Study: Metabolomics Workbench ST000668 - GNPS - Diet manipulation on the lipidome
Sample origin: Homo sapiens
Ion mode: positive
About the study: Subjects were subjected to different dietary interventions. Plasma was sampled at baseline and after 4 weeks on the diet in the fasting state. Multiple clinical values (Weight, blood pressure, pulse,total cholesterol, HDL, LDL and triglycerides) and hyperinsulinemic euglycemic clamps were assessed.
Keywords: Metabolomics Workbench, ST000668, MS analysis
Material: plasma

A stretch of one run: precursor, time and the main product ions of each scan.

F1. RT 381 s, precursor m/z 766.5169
125.000/27 184.073/1000 624.502/37 625.507/266 758.564/557

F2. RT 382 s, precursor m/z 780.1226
184.073/371 185.076/36 579.533/1000 597.482/63 625.507/40 721.476/70 751.543/48 758.566/311 759.569/363 760.572/201 761.580/30 766.568/239 768.574/263

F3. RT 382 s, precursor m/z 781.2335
146.982/40 184.073/1000 185.076/70 575.499/50 576.505/24 579.534/392 597.483/191 598.483/83 621.480/29 625.505/30 721.475/200 722.477/129 758.565/522 759.570/574 760.573/346 761.575/60 766.571/134 768.574/158

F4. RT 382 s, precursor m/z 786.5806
184.073/167 185.076/50 186.077/46 187.080/11 579.530/10 597.485/10 598.487/11 721.476/11 722.476/16 758.565/31 759.571/22 760.571/18 761.578/6 780.545/93 781.551/206 782.565/80 783.569/25 784.058/7 784.569/18 786.581/1000

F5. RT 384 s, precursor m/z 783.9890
125.000/38 184.073/1000 185.076/240 186.077/23 761.575/44 781.057/37

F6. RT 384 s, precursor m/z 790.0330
184.073/417 185.076/72 605.548/79 649.516/1000 783.569/742 784.574/301

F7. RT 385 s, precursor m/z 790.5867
184.073/71 605.549/69 649.518/1000 758.564/63 782.566/153 783.569/28

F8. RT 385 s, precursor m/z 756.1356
184.073/771 576.503/171 717.520/29 717.587/1000

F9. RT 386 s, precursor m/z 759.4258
86.098/38 125.000/84 184.072/1000 184.849/24 184.861/44 184.959/72 185.075/308 496.337/30 497.341/37 576.504/39 717.585/61 756.552/34 757.138/209

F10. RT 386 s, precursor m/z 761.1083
125.000/29 184.073/1000 185.076/259 186.077/108 759.570/141

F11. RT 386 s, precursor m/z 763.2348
184.073/524 185.076/181 186.078/115 760.572/896 761.575/1000

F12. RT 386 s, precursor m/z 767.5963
184.073/486 185.075/49 625.513/26 626.518/234 758.567/1000 759.569/968 760.571/388 761.575/321 762.577/57 763.578/162

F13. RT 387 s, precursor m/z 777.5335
184.073/418 185.076/41 502.325/33 625.517/22 626.516/303 758.565/1000 759.568/933 760.570/198 761.575/149 762.580/26 763.578/43 767.564/625

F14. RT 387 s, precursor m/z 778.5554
184.073/260 478.326/23 502.323/28 579.529/27 626.517/106 637.514/20 758.565/1000 759.566/389 760.570/74 761.569/36 767.530/56 767.571/174

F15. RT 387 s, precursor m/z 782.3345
86.097/30 124.999/68 184.072/1000 184.849/31 184.862/42 184.959/71 185.064/64 185.166/50 496.336/59 526.324/29 758.564/37 780.059/210 782.334/31

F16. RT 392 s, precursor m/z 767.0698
184.073/212 339.289/43 340.292/21 625.517/261 626.521/596 750.536/51 758.567/1000 759.570/166

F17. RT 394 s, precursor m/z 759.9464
86.098/29 125.000/72 184.072/1000 184.960/53 185.075/382 186.077/28 497.340/24 757.138/122

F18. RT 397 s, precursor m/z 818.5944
184.073/284 746.566/1000 760.577/30 818.599/468

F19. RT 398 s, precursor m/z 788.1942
184.073/292 185.076/56 186.077/43 772.581/1000

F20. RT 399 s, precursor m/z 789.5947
184.072/397 185.075/140 186.077/135 187.080/34 729.478/32 730.488/21 731.598/31 772.579/1000 784.578/24 785.583/30 787.587/819 789.594/641

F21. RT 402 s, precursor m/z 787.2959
125.000/24 184.074/1000 185.076/227 186.078/144 784.583/293 785.068/31

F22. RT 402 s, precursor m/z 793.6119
184.073/1000 185.076/125 652.536/72 784.583/548 785.586/555 786.588/182 787.592/717 791.051/26

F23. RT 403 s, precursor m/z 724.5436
203.178/34 266.282/35 269.225/29 279.267/40 361.273/1000 364.260/501 484.280/74 583.505/308 706.514/37

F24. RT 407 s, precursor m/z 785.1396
125.000/45 184.073/1000 185.075/180 774.580/92 783.067/66

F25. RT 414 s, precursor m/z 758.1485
184.073/1000 744.586/502 756.141/20

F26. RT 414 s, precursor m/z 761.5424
86.098/27 125.000/65 184.073/1000 184.849/25 184.864/29 184.960/58 185.075/298 496.337/24 497.340/28 758.565/42 759.146/165

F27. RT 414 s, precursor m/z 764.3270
125.000/36 184.073/1000 185.076/256 186.077/89 187.081/21 579.531/41 761.585/717

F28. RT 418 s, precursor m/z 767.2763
184.073/216 185.076/57 186.077/30 762.587/61 763.592/1000

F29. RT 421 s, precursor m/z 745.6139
184.073/329 185.075/10 603.530/24 604.535/351 745.605/1000

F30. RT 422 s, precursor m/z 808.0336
124.999/29 184.073/1000 524.366/31 603.533/26 625.510/31 749.502/32 786.596/830 787.598/143 788.601/56

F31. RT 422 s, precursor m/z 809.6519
184.073/370 625.512/9 626.517/11 749.504/11 750.504/21 786.596/60 787.597/23 788.601/8 791.640/8 809.643/1000

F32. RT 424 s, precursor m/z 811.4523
125.000/34 184.073/1000 185.075/272 809.001/116

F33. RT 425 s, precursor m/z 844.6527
184.073/432 185.075/47 786.597/1000 811.600/724

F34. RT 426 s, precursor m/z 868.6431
184.072/176 786.596/1000 810.595/649 811.596/127 844.634/278 868.648/150

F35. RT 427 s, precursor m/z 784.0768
184.073/760 627.529/94 768.553/137 774.598/1000

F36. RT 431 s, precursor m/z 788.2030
125.000/28 184.073/1000 185.076/245 186.077/61 786.079/36

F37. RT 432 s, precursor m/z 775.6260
184.073/1000 185.076/114 630.549/121 771.559/31 771.623/862 773.117/26

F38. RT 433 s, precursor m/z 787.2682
125.000/43 184.073/1000 184.960/27 185.076/223 775.601/50 785.080/99

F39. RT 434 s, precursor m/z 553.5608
252.268/26 253.271/25 264.268/315 265.272/336 282.278/39 283.282/41 505.515/21 517.515/78 535.526/1000

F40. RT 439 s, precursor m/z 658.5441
201.162/30 203.177/41 252.268/60 264.267/627 267.212/40 269.226/51 282.277/90 285.220/59 287.236/106 299.258/38 311.258/71 325.271/26 337.273/523 339.288/407 359.257/46 361.273/69 504.509/31 516.511/86 519.475/73 534.522/1000 547.469/34 552.533/108 561.484/106 579.499/44 596.517/74 623.501/379 641.511/385 658.537/761

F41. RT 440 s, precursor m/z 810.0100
184.073/653 770.595/48 774.595/1000

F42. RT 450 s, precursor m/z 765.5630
184.072/1000 185.076/332 186.077/208 187.080/26 579.532/52 580.533/57 763.156/27 763.598/55

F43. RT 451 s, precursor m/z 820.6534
184.073/515 679.559/30 762.597/1000 764.602/167 765.606/800

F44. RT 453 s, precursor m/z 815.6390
184.073/287 185.075/42 186.077/28 655.560/24 796.617/1000 815.627/997

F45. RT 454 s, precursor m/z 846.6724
184.073/275 788.614/1000 838.629/941

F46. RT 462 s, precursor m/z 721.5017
59.063/57 439.203/60 495.262/274 551.327/299 580.536/42 601.515/50 607.388/358 663.452/1000 680.477/71 721.505/547

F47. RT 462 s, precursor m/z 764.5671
184.073/605 185.075/165 186.077/59 439.201/52 495.263/230 551.324/293 579.530/47 580.534/125 601.517/56 607.388/348 636.551/26 660.549/21 663.451/1000 680.477/70 721.503/980 721.588/50

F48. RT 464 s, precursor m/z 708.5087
176.167/53 413.262/602 439.195/28 495.262/119 551.316/252 551.344/63 607.391/347 663.449/501 677.578/1000 677.614/140 708.513/658

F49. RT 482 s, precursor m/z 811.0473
184.073/454 262.252/93 264.268/226 282.278/24 339.289/374 600.607/28 603.532/504 612.605/134 614.621/27 621.543/50 626.581/60 627.585/347 628.588/29 630.615/470 631.620/42 638.569/281 648.626/58 750.573/55 751.577/534 752.580/78 786.600/21 787.666/36 792.668/1000 793.670/116 808.579/27

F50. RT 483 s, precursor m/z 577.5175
57.079/45 121.105/23 149.023/1000 167.034/212 191.070/156 209.080/135 209.092/56 216.979/23 236.239/24 279.161/147 374.088/30 391.281/303 413.266/372 413.297/31 436.329/48 436.351/32 577.514/763

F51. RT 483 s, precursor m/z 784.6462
184.073/117 313.273/178 339.288/178 576.570/32 577.517/1000 595.527/21 604.599/29 612.552/149 766.651/57
